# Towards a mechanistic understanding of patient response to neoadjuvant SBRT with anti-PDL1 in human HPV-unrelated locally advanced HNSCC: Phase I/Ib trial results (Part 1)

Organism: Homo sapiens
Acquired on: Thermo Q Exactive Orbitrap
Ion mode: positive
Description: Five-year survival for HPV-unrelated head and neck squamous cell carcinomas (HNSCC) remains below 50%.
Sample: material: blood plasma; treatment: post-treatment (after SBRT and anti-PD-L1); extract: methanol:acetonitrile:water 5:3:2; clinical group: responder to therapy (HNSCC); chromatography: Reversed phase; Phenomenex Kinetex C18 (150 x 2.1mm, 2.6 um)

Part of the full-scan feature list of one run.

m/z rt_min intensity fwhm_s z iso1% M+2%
272.955 0.66 6.2e5 1 - - -
189.073 0.66 4.8e5 2 - - -
172.977 0.66 4.6e5 1 - - -
178.086 0.66 4.2e5 1 - - -
231.097 0.66 3.6e5 2 - - -
319.004 0.66 3.4e5 2 - - -
154.084 0.66 3.3e5 2 - - -
214.051 0.66 3.1e5 2 - - -
132.102 0.66 8.8e7 2 1 7 -
86.097 0.66 3.1e7 2 1 5 -
217.082 0.66 1.3e7 4 1 8 -
166.086 0.66 9.6e6 2 1 11 -
239.063 0.66 7.2e6 2 1 9 -
135.003 0.66 2.1e6 2 - - -
261.045 0.66 2.0e6 2 1 9 -
205.097 0.66 1.8e6 2 1 15 -
188.070 0.66 1.5e6 2 - - -
232.154 0.66 1.4e6 2 1 13 -
176.066 0.66 1.1e6 2 - - -
173.078 0.66 1.1e6 2 - - -
241.031 0.66 9.9e5 3 - - -
277.019 0.66 6.0e5 3 - - -
209.092 0.66 4.7e5 2 - - -
227.079 0.66 4.3e5 2 - - -
261.131 0.66 4.3e5 1 - - -
241.104 0.66 3.9e5 7 - - -
265.023 0.66 3.4e5 3 - - -
80.949 0.67 4.0e6 4 - - -
189.087 0.67 1.5e6 4 - - -
82.946 0.67 1.4e6 4 - - -
167.013 0.67 9.8e5 2 - - -
84.045 0.67 8.6e5 6 - - -
136.062 0.67 8.5e5 77 - - -
178.008 0.67 8.3e5 2 - - -
153.066 0.67 5.5e5 2 - - -
151.035 0.67 5.0e5 2 - - -
138.906 0.67 4.6e5 2 - - -
310.976 0.67 4.4e5 3 - - -
257.074 0.67 4.0e5 3 - - -
126.022 0.67 3.8e5 3 - - -
171.076 0.67 3.4e5 5 - - -
164.930 0.67 2.0e6 2 - - -
134.045 0.67 1.4e6 3 - - -
180.904 0.67 1.1e6 2 - - -
88.040 0.67 8.2e5 3 - - -
88.076 0.67 5.5e5 8 - - -
96.045 0.67 3.8e5 2 - - -
124.040 0.67 3.3e5 56 - - -
323.011 0.68 1.3e6 2 - - -
142.948 0.69 4.9e6 3 - - -
79.022 0.69 2.0e6 9 - - -
158.922 0.69 1.3e6 3 - - -
262.907 0.69 8.2e5 2 - - -
198.097 0.69 4.8e5 5 - - -
278.880 0.69 4.1e5 2 - - -
83.061 0.70 1.4e7 7 1 5 -
98.985 0.71 1.5e7 4 - - -
140.011 0.71 3.5e6 4 1 2 -
371.101 0.71 7.7e5 80 1 29 -
191.102 0.71 7.3e5 4 1 7 -
177.087 0.71 6.4e5 7 1 5 -
131.010 0.71 5.8e5 4 - - -
205.082 0.71 5.1e5 6 1 7 -
249.108 0.73 3.9e6 4 1 10 1
235.092 0.73 1.6e6 6 1 10 -
205.118 0.73 1.1e6 6 - - -
127.039 0.73 5.7e5 68 - - -
263.123 0.73 3.9e5 4 - - -
148.043 0.73 1.2e6 4 - - -
177.102 0.74 1.1e6 3 1 12 3
146.027 0.74 7.7e5 6 1 6 5
123.056 0.75 4.7e5 77 - - -
381.986 0.77 3.6e5 10 - - -
166.053 0.81 4.0e5 8 - - -
165.055 0.84 4.1e5 7 - - -
182.081 0.84 1.5e6 7 1 10 -
210.061 0.85 4.8e5 4 1 6 -
215.016 0.86 1.0e6 4 1 8 -
132.102 0.89 8.4e6 11 1 7 -
86.097 0.89 3.2e6 11 - - -
99.532 0.98 4.6e5 45 - - -
125.986 1.27 5.0e5 45 - - -
166.086 1.30 3.4e6 21 1 10 -
120.081 1.30 1.7e6 21 1 10 -
167.013 1.30 6.0e5 45 1 5 -
158.961 1.30 4.3e5 34 - - -
143.997 1.30 3.4e5 45 - - -
158.003 1.34 3.9e5 44 - - -
199.069 1.43 1.0e6 16 1 7 -
90.527 1.43 8.9e5 51 - - -
100.076 1.43 6.7e5 25 - - -
149.023 1.52 3.3e5 68 - - -
104.107 1.55 1.9e6 7 1 6 -
177.087 1.56 3.4e7 19 1 6 1
346.009 1.56 2.9e6 22 1 11 -
102.055 1.56 1.4e6 14 - - -
113.060 1.56 6.1e5 65 - - -
134.045 1.56 6.0e5 16 - - -
288.004 1.56 5.9e5 16 1 7 -
176.055 1.56 4.6e5 18 - - -
257.074 1.56 4.5e5 14 1 10 -
88.040 1.56 4.5e5 17 - - -
522.089 1.56 3.4e5 8 1 18 -
638.099 1.65 6.3e5 11 - - -
371.020 1.67 7.4e5 10 - - -
188.075 1.70 5.5e5 8 - - -
232.154 1.70 4.6e5 3 1 12 -
126.055 1.71 3.4e5 77 - - -
124.039 1.71 3.1e5 8 - - -
102.055 1.71 1.2e6 1 - - -
195.123 1.71 6.1e5 5 1 9 -
185.128 1.72 2.2e6 2 1 11 -
104.107 1.72 1.9e6 8 - - -
88.040 1.72 3.2e5 3 - - -
315.079 1.72 1.1e7 11 1 10 2
189.087 1.72 2.8e6 9 1 9 -
129.066 1.72 1.2e6 10 - - -
247.092 1.72 9.9e5 8 1 11 -
223.064 1.72 8.4e5 78 - - -
131.082 1.72 8.1e5 15 - - -
219.043 1.72 7.6e5 1 - - -
331.053 1.72 6.5e5 13 1 12 10
585.188 1.72 5.8e5 4 1 24 -
143.081 1.72 4.8e5 8 - - -
331.044 1.72 4.2e5 10 1 13 16
469.177 1.72 3.8e5 13 1 24 -
81.521 1.72 3.4e5 5 - - -
293.097 1.73 2.4e8 6 1 11 2
205.097 1.73 5.4e7 1 1 12 1
188.070 1.73 5.0e7 1 1 12 1
235.092 1.73 2.3e7 16 1 9 -
181.072 1.73 9.2e6 2 1 7 -
187.071 1.73 8.3e6 10 - - -
160.060 1.73 6.0e6 8 1 7 1
172.133 1.73 4.9e6 1 1 8 -
159.076 1.73 2.7e6 10 1 8 -
132.066 1.73 2.1e6 10 1 6 -
146.060 1.73 1.5e6 1 1 8 -
119.082 1.73 1.5e6 17 - - -
159.092 1.73 1.3e6 1 1 7 -
261.144 1.73 9.9e5 1 - - -
186.539 1.73 9.9e5 5 - - -
239.148 1.73 8.7e5 2 - - -
132.081 1.73 7.5e5 1 1 10 -
118.050 1.73 7.3e5 17 - - -
118.065 1.73 6.1e5 1 - - -
144.081 1.73 5.8e5 2 - - -
217.082 1.73 5.0e5 17 1 8 -
628.194 1.73 4.1e5 27 - - -
154.123 1.73 4.1e5 1 - - -
554.176 1.73 4.0e5 67 - - -
114.055 1.73 3.8e5 11 - - -
130.065 1.73 3.6e5 1 - - -
297.082 1.73 3.4e5 68 - - -
206.094 1.73 3.4e5 1 - - -
166.026 1.73 3.3e5 8 - - -
300.201 1.73 4.9e5 2 - - -
317.056 1.74 3.7e5 15 - - -
275.142 1.74 1.2e6 1 1 12 -
227.175 1.74 9.3e5 2 1 14 -
344.227 1.74 5.7e5 2 - - -
158.117 1.74 3.4e5 2 - - -
247.144 1.75 3.8e6 2 1 17 -
246.170 1.75 1.7e6 2 1 14 -
111.039 1.75 5.7e5 9 - - -
94.046 1.75 6.5e5 14 - - -
102.034 1.76 1.6e6 13 - - -
114.092 1.76 1.2e6 2 - - -
134.045 1.76 4.6e5 3 - - -
388.254 1.76 4.0e5 2 - - -
156.102 1.76 3.3e5 2 - - -
124.039 1.76 3.3e5 11 - - -
160.133 1.77 5.3e5 2 - - -
195.088 1.78 1.4e7 2 1 9 -
265.118 1.78 3.0e6 2 1 14 -
340.259 1.78 5.0e5 2 - - -
737.620 1.78 4.6e5 1 - - -
170.118 1.79 3.3e6 2 1 10 -
180.065 1.79 1.6e6 2 - - -
188.128 1.79 1.1e6 2 - - -
105.034 1.79 7.8e5 2 - - -
142.123 1.79 5.7e5 2 - - -
118.065 1.80 5.0e5 2 - - -
138.055 1.81 7.8e5 3 - - -
84.058 1.81 5.3e5 6 - - -
274.092 1.81 3.5e5 3 - - -
878.397 1.81 3.1e5 2 - - -
218.211 1.82 3.9e5 3 - - -
286.201 1.83 1.3e6 3 1 16 -
341.243 1.83 8.1e5 3 1 19 -
213.142 1.83 4.8e5 3 - - -
240.180 1.83 3.4e5 3 - - -
172.133 1.84 8.6e6 3 1 10 -
156.138 1.84 2.9e6 2 1 8 -
155.107 1.84 1.9e6 3 1 10 -
109.102 1.84 1.8e6 3 1 11 -
173.117 1.84 1.5e6 2 1 8 -
174.149 1.84 7.1e5 2 - - -
84.058 1.84 7.1e5 2 - - -
194.115 1.84 4.6e5 2 - - -
520.339 1.86 2.0e6 7 1 31 -
118.087 1.86 1.9e6 6 1 5 -
288.217 1.86 1.9e6 2 1 18 -
217.191 1.86 8.8e5 2 - - -
129.066 1.86 8.0e5 6 - - -
310.201 1.86 7.2e5 2 1 20 -
122.547 1.86 6.3e5 10 - - -
137.132 1.86 5.0e5 3 - - -
139.018 1.86 4.3e5 5 - - -
325.248 1.86 6.6e5 2 1 18 -
522.355 1.87 2.3e6 7 1 27 -
302.232 1.87 4.2e5 2 1 15 -
554.175 1.87 3.9e5 7 1 53 -
104.107 1.88 9.5e5 5 - - -
101.071 1.89 7.1e5 10 - - -
246.243 1.89 5.0e5 3 1 15 -
84.081 1.90 1.6e6 18 - - -
314.232 1.90 1.2e6 3 1 18 -
213.196 1.90 9.8e5 4 1 12 -
163.133 1.90 4.0e5 3 - - -
76.040 1.90 8.9e5 15 - - -
114.074 1.91 8.7e5 7 - - -
83.061 1.91 1.1e8 13 - - -
74.097 1.91 4.3e6 8 1 4 -
494.324 1.91 1.2e6 6 1 29 -
84.058 1.91 8.9e5 10 1 6 -
183.078 1.92 6.3e5 3 - - -
102.128 1.92 4.8e5 9 1 11 -
316.248 1.93 1.4e6 3 1 17 -
704.577 1.93 1.3e6 10 1 27 7
701.558 1.93 5.9e5 9 - - -
84.064 1.95 5.3e6 13 1 2 -
97.077 1.95 1.3e6 11 - - -
104.107 1.95 6.9e5 2 - - -
525.374 1.96 9.4e5 10 - - -
186.131 1.96 5.2e5 10 - - -
226.180 1.96 3.5e5 3 1 15 -
244.190 1.96 3.1e5 3 1 12 -
703.574 1.96 3.2e6 9 - - -
544.339 1.96 1.7e6 7 1 31 -
241.227 1.96 9.0e5 4 1 16 -
274.274 1.96 8.9e5 4 1 16 -
675.543 1.96 4.1e5 9 1 44 -
748.584 2.00 6.0e5 10 1 47 11
496.339 2.00 3.1e7 9 1 27 5
758.568 2.00 7.7e6 10 1 47 -
760.583 2.00 7.6e6 10 1 45 12
786.599 2.00 3.9e6 10 1 47 15
782.568 2.00 3.4e6 10 1 51 -
524.371 2.00 3.2e6 10 - - -
784.583 2.00 1.6e6 10 1 41 -
184.073 2.00 1.3e6 10 - - -
734.568 2.00 9.9e5 10 1 48 12
806.568 2.00 9.2e5 10 1 47 -
774.600 2.00 8.8e5 10 1 53 13
808.583 2.00 8.1e5 10 1 49 29
518.322 2.00 6.1e5 8 1 32 -
104.107 2.00 5.7e5 2 1 5 -
343.285 2.00 4.2e5 2 2 55 -
780.552 2.00 3.9e5 10 1 55 -
546.355 2.00 3.7e5 4 1 30 6
732.553 2.00 3.3e5 8 1 38 -
228.196 2.05 5.4e5 4 1 14 -
158.154 2.10 3.9e5 3 1 11 -
104.107 2.40 6.0e5 2 - - -
100.040 2.45 1.3e6 33 - - -
117.066 2.45 7.2e5 93 - - -
153.091 2.46 4.2e5 2 1 10 -
170.117 2.46 4.2e5 2 1 10 -
352.245 2.46 3.5e5 2 1 19 -
172.133 2.49 8.3e5 2 1 9 -
104.107 2.49 5.3e5 2 - - -
188.128 2.49 3.2e5 2 1 9 -
338.341 2.60 1.7e6 4 1 24 3
104.107 2.62 3.7e5 6 1 6 -
104.107 2.76 6.4e5 2 - - -
104.107 2.84 3.5e5 6 1 8 -
256.263 2.90 1.1e6 2 1 17 -
282.279 2.92 2.6e6 2 1 18 2
104.107 2.92 3.9e5 2 - - -
104.107 2.97 3.9e5 2 - - -
104.107 3.02 3.7e5 2 - - -
104.107 3.07 6.6e5 1 1 4 -
104.107 3.19 7.2e5 2 1 6 -
87.092 3.20 3.5e5 5 1 4 -
84.045 3.26 3.1e5 32 1 7 -
104.107 3.28 3.3e5 1 - - -
122.072 3.37 2.4e6 40 - - -
135.079 3.37 5.1e5 40 - - -
371.101 3.37 4.8e5 41 - - -
104.107 3.37 4.3e5 1 - - -
223.064 3.37 3.4e5 44 - - -
83.061 3.38 3.6e7 36 1 5 -
140.082 3.38 1.1e7 60 1 7 -
71.061 3.38 1.9e6 41 1 4 -
72.045 3.38 7.5e5 36 1 4 -
154.097 3.38 4.0e5 41 1 9 -
160.074 3.38 3.7e5 33 1 10 -
197.103 3.38 3.2e5 41 - - -
179.093 3.39 3.7e6 41 1 8 -
68.050 3.39 7.6e5 35 - - -
152.082 3.39 6.2e5 41 - - -
84.045 3.39 4.7e5 27 - - -
163.098 3.43 2.6e6 32 1 10 -
124.051 3.43 1.4e6 34 - - -
138.066 3.43 1.2e6 40 - - -
161.082 3.43 7.5e5 34 1 9 -
166.097 3.43 4.8e5 40 - - -
148.087 3.43 4.0e5 32 - - -
125.071 3.43 3.7e5 41 - - -
284.295 3.43 8.5e5 2 1 18 -
149.082 3.46 4.0e5 33 1 10 -
108.056 3.48 4.9e5 34 - - -
81.045 3.48 6.9e6 29 1 5 -
100.064 3.48 5.0e6 30 1 5 -
113.071 3.48 4.7e6 36 - - -
85.040 3.48 4.6e6 30 1 4 -
99.056 3.48 4.0e6 28 - - -
72.069 3.48 2.4e6 30 1 4 -
98.072 3.48 1.7e6 36 - - -
84.081 3.48 1.6e6 36 1 7 -
95.061 3.48 1.3e6 33 - - -
96.056 3.48 6.0e5 26 - - -
120.056 3.48 5.7e5 33 - - -
96.069 3.48 3.4e5 14 - - -
107.061 3.48 3.2e5 27 - - -
110.072 3.50 9.8e5 34 - - -
80.050 3.52 3.2e5 34 - - -
336.326 3.53 9.9e5 2 1 24 -
585.270 3.56 3.8e5 2 1 36 -
104.107 3.57 4.3e5 4 - - -
758.569 3.59 4.1e5 2 - - -
121.064 3.60 5.8e5 33 - - -
136.087 3.64 8.7e5 33 1 8 -
109.076 3.64 3.4e5 28 1 9 17
85.077 3.65 2.2e6 24 1 5 -
134.071 3.65 3.2e5 34 - - -
124.087 3.65 4.8e6 30 1 7 -
76.040 3.65 3.0e6 10 1 2 -
101.071 3.65 2.8e6 37 - - -
74.061 3.65 1.1e6 29 - - -
97.077 3.65 1.1e6 29 - - -
75.056 3.65 7.8e5 59 1 2 -
137.082 3.65 7.5e5 40 - - -
90.056 3.65 4.8e5 8 - - -
115.051 3.65 4.4e5 27 - - -
69.046 3.65 4.3e5 26 - - -
101.035 3.65 3.9e5 24 - - -
123.056 3.65 3.5e5 34 1 8 -
87.056 3.65 3.4e5 33 - - -
84.056 3.65 3.2e5 26 - - -
100.051 3.65 3.1e5 34 - - -
126.103 3.69 5.2e5 26 - - -
112.087 3.69 4.9e5 26 1 7 -
111.092 3.71 6.2e5 26 - - -
87.092 3.71 5.5e5 11 - - -
144.982 3.78 3.2e6 2 1 4 43
151.035 3.78 7.8e5 2 1 13 14
105.043 3.78 6.1e5 2 1 5 -
90.977 3.78 4.1e5 2 - - -
780.551 3.78 3.4e5 5 1 49 -
167.013 3.79 2.1e6 2 1 4 -
114.559 3.79 9.0e5 2 - - -
208.039 3.79 5.1e5 2 - - -
102.034 3.80 1.4e7 4 - - -
122.547 3.80 8.4e6 4 - - -
94.046 3.80 5.4e6 2 - - -
223.988 3.80 2.4e6 2 1 4 3
81.521 3.80 1.7e6 5 - - -
102.536 3.80 1.2e6 4 - - -
123.049 3.80 9.2e5 4 - - -
95.044 3.80 8.1e5 2 - - -
94.546 3.80 6.5e5 2 - - -
129.066 3.80 6.2e5 1 - - -
73.533 3.80 4.2e5 2 - - -
104.031 3.80 3.4e5 2 - - -
111.039 3.80 2.8e6 13 - - -
118.050 3.80 5.9e5 2 - - -
147.076 3.80 4.9e5 2 - - -
94.547 3.80 4.1e5 3 - - -
758.568 3.81 4.2e6 5 1 46 -
760.584 3.81 4.0e6 5 1 49 12
782.568 3.81 2.1e6 4 1 47 -
786.600 3.81 2.0e6 5 1 50 16
108.023 3.81 9.3e5 6 - - -
784.583 3.81 8.5e5 4 1 47 -
123.041 3.81 7.9e5 13 - - -
734.569 3.81 6.3e5 5 1 44 11
164.067 3.81 5.6e5 6 1 14 17
774.600 3.81 5.3e5 5 1 42 -
398.761 3.81 4.8e5 3 2 45 -
808.583 3.81 4.5e5 5 1 57 -
806.569 3.81 3.9e5 4 1 61 -
748.584 3.81 3.5e5 4 1 47 -
399.769 3.81 3.5e5 4 2 34 -
703.574 3.82 2.6e6 5 1 44 11
544.339 3.82 6.2e5 5 1 31 -
701.558 3.82 4.7e5 5 1 43 -
520.339 3.83 3.6e6 4 1 29 -
496.339 3.83 2.0e6 8 - - -
